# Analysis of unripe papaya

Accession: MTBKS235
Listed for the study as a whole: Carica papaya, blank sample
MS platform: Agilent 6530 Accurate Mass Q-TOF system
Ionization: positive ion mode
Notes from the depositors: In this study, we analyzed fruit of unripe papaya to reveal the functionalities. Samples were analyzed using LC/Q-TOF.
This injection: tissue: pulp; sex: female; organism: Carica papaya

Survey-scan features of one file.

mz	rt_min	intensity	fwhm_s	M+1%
922.010	17.74	2.5e4	1	22
121.051	17.74	6.9e3	1	-
127.072	18.02	8.1e3	165	9
922.010	18.09	1.6e4	3	21
374.144	18.09	2.9e4	4	20
110.009	18.19	8.5e3	34	-
183.186	18.34	1.2e4	5	15
270.207	18.34	1.1e4	5	21
922.010	18.47	2.3e4	1	21
251.185	18.60	1.5e4	10	15
354.175	18.61	7.1e3	5	21
922.010	18.62	9.7e3	1	-
399.140	18.72	7.2e3	4	24
922.010	18.88	2.5e4	1	20
121.051	18.88	6.9e3	1	-
182.190	18.98	1.3e4	12	18
922.010	19.05	9.8e3	1	14
127.072	19.10	8.7e3	91	-
922.010	19.31	1.9e4	2	22
922.010	19.48	6.0e3	4	-
922.010	19.58	1.5e4	2	22
141.958	19.63	5.9e3	84	-
163.133	19.71	1.1e5	18	10
89.060	19.72	1.0e4	18	8
107.071	19.74	2.3e4	18	-
922.010	19.80	2.1e4	1	-
121.051	19.80	6.0e3	1	-
922.010	20.09	1.0e4	1	19
163.133	20.17	1.2e4	34	-
207.159	20.22	6.9e3	9	-
922.010	20.34	1.9e4	1	23
110.009	20.55	8.3e3	137	-
922.010	20.58	9.0e3	2	18
127.072	20.60	8.2e3	34	-
922.010	20.84	2.1e4	1	20
121.051	20.84	6.5e3	1	-
922.010	20.97	7.0e3	4	24
163.132	21.08	6.5e3	107	-
127.071	21.10	8.3e3	34	-
171.149	21.14	7.4e3	14	-
186.221	21.15	2.0e4	8	-
922.010	21.20	1.8e4	1	20
922.010	21.53	6.3e3	4	-
127.072	21.74	8.3e3	41	-
922.010	21.77	1.5e4	1	22
121.051	21.77	5.9e3	2	-
127.072	22.04	8.1e3	10	-
922.010	22.05	6.9e3	5	-
188.200	22.08	1.3e4	5	13
922.010	22.29	1.8e4	1	19
121.051	22.29	7.7e3	1	-
922.010	22.58	5.9e3	5	21
922.010	22.82	1.5e4	1	22
121.051	22.82	6.4e3	1	-
127.072	22.83	8.8e3	56	-
226.182	22.94	6.1e3	2	-
244.192	22.95	8.9e3	3	18
244.190	22.95	8.8e3	4	-
127.072	23.16	8.4e3	61	-
110.009	23.16	8.1e3	83	-
922.010	23.38	1.6e4	1	18
121.051	23.38	8.3e3	1	-
191.164	23.54	1.4e4	7	17
110.007	23.56	7.3e3	3	-
239.128	23.61	7.0e3	12	16
922.010	23.91	1.1e4	2	21
239.127	24.07	4.9e4	10	-
163.075	24.09	7.5e4	10	-
240.131	24.10	7.4e3	14	19
110.010	24.13	7.3e3	5	-
110.009	24.18	7.6e3	5	-
163.130	24.20	6.0e3	2	-
270.170	24.29	7.8e3	12	19
240.130	24.31	3.5e4	7	13
239.127	24.32	2.5e5	7	-
163.076	24.32	1.9e5	6	11
117.091	24.32	2.7e4	6	-
59.050	24.32	2.2e4	7	-
277.083	24.32	1.4e4	7	-
261.110	24.32	5.6e4	7	14
205.143	24.44	3.7e4	7	-
87.044	24.45	1.5e4	7	-
222.169	24.46	9.3e3	6	-
261.111	24.51	1.1e4	10	-
261.109	24.60	8.2e3	22	-
922.010	24.62	1.3e4	1	20
121.051	24.62	6.5e3	1	-
110.009	24.73	7.3e3	14	-
274.274	24.74	1.7e4	5	19
228.196	24.78	2.8e4	16	17
239.128	24.81	1.4e4	20	18
127.072	24.95	7.6e3	51	-
237.113	25.01	6.7e3	7	-
110.009	25.03	7.7e3	78	-
127.072	25.22	8.2e3	18	-
922.010	25.30	9.5e3	1	19
121.051	25.30	7.7e3	1	-
239.128	25.33	9.8e3	13	-
158.153	25.37	1.9e4	6	12
237.111	25.38	2.1e4	7	-
115.075	25.38	1.2e4	6	-
239.127	25.43	8.4e3	4	-
249.204	25.48	6.8e3	4	-
163.075	25.49	8.0e3	19	-
219.187	25.54	1.2e4	7	19
127.072	25.69	7.7e3	32	-
163.075	25.83	7.5e3	12	-
922.010	26.01	1.7e4	6	21
121.051	26.01	8.4e3	7	-
513.242	26.09	8.1e3	8	-
404.205	26.10	3.8e5	5	23
418.220	26.10	4.6e4	7	28
425.133	26.10	3.4e4	7	23
445.230	26.10	2.6e4	6	34
105.069	26.10	8.5e3	6	-
267.121	26.10	1.6e4	6	-
387.178	26.11	3.9e5	6	23
409.160	26.11	1.6e4	7	28
121.064	26.11	1.1e4	6	-
281.100	26.11	6.0e3	6	15
432.233	26.11	8.2e3	7	-
406.210	26.12	1.4e4	6	-
230.246	26.16	3.2e4	5	19
110.002	26.22	7.2e3	3	-
127.065	26.23	6.3e3	1	-
163.073	26.33	6.7e3	11	-
127.071	26.37	7.2e3	22	10
110.008	26.47	7.2e3	18	-
239.126	26.47	7.3e3	16	19
163.075	26.51	6.6e3	8	-
110.001	26.56	6.8e3	2	-
387.172	26.57	1.9e4	2	24
239.128	26.70	6.4e3	16	-
110.009	26.70	7.2e3	21	-
239.127	26.92	6.1e3	3	19
177.052	26.94	1.3e4	4	13
110.006	26.95	6.4e3	4	-
149.021	26.95	6.4e3	3	-
387.179	26.99	7.6e3	13	-
127.069	27.07	6.8e3	5	-
110.007	27.08	6.6e3	5	-
239.126	27.12	6.1e3	10	-
327.008	27.19	1.4e4	7	11
163.075	27.19	6.2e3	38	-
127.072	27.20	7.5e3	165	-
239.129	27.21	6.1e3	11	16
239.127	27.43	6.5e3	26	-
110.009	27.45	7.3e3	25	-
110.009	27.59	6.9e3	121	-
107.070	27.60	6.3e3	6	-
219.194	27.60	9.8e3	6	16
415.208	27.74	1.9e4	2	26
432.234	27.74	1.8e4	2	27
520.335	27.74	7.6e3	2	36
239.127	27.80	5.9e3	3	-
163.074	27.94	6.1e3	22	-
129.126	27.96	1.2e4	7	-
111.116	27.96	6.7e3	6	-
520.336	28.08	5.4e4	5	29
163.074	28.26	6.0e3	18	14
432.235	28.42	7.3e3	5	27
415.208	28.43	7.0e3	5	-
199.170	28.59	3.2e4	6	13
111.117	28.60	2.0e4	7	13
163.075	28.60	6.0e3	18	-
496.339	28.88	5.0e4	5	27
231.160	28.91	1.4e4	6	16
163.076	28.96	6.7e3	8	-
304.300	29.00	3.8e4	5	24
331.339	29.22	6.4e3	3	-
330.337	29.23	2.9e4	4	-
163.075	29.32	8.5e3	21	12
493.353	29.51	6.1e3	4	62
471.339	29.59	9.9e3	7	50
922.010	29.61	1.1e4	2	18
522.355	29.63	1.4e4	6	31
239.128	29.63	5.9e3	15	-
449.328	29.67	1.4e4	7	12
449.829	29.68	7.3e3	7	-
427.316	29.72	1.0e4	1	-
427.312	29.76	1.6e4	6	46
267.157	29.77	1.0e4	6	17
405.299	29.86	1.4e4	3	44
405.304	29.87	1.4e4	4	-
127.073	29.96	6.1e3	24	-
748.541	29.96	8.1e3	7	43
404.280	30.08	6.3e3	3	-
660.489	30.16	9.1e3	7	38
402.358	30.20	8.9e3	5	25
616.463	30.27	8.3e3	7	38
239.129	30.30	5.9e3	33	15
127.073	30.33	6.3e3	22	-
572.437	30.39	1.0e4	7	35
226.216	30.45	1.3e4	6	19
528.408	30.49	1.0e4	8	32
267.171	30.52	6.1e3	6	-
279.231	30.53	1.6e4	6	-
484.385	30.59	1.1e4	5	29
440.357	30.72	1.3e4	4	-
396.331	30.79	1.4e4	5	-
